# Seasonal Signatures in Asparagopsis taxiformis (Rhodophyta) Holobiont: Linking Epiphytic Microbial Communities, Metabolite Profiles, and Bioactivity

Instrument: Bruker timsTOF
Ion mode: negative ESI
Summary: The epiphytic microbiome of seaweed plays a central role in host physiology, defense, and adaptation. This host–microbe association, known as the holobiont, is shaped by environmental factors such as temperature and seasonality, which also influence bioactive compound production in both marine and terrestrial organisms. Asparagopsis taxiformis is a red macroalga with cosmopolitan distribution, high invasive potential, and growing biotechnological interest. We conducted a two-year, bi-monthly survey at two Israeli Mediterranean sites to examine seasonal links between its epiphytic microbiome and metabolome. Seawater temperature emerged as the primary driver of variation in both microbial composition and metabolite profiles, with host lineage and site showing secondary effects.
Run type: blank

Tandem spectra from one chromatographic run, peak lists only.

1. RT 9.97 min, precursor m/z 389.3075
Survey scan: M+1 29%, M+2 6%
329.2806 100

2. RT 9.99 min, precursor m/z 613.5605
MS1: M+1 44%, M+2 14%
283.2647 100
284.2677 14

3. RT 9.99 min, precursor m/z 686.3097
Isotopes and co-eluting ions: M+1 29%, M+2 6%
283.2656 38
641.5692 100
642.5817 27

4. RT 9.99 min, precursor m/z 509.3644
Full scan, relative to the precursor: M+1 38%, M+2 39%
126.9022 88
363.1833 74
434.2637 100

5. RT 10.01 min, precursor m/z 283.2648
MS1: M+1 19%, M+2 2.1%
150.8802 1
283.2651 100

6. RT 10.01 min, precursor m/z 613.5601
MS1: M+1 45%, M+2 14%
283.2650 100
284.2691 18

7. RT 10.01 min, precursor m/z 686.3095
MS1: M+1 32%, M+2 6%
312.2929 37
641.5754 100
641.6450 26
642.5789 31

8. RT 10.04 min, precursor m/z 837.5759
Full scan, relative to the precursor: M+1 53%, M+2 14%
126.9059 5
255.2330 50
256.2359 9
301.2184 9
303.2335 100
304.2362 13
491.3260 8
539.3253 8
777.5576 11
778.5564 5

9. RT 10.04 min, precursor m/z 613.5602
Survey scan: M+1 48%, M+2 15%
283.2645 100
284.2678 17

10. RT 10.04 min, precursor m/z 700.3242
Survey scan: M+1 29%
227.2044 14
311.9181 13
312.2914 85
313.2931 52
641.5723 100
642.5784 44

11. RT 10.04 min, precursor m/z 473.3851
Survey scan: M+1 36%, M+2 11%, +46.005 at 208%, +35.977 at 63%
219.0901 26
473.3840 100

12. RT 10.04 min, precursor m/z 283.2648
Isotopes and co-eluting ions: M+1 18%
265.2522 1
283.2648 100
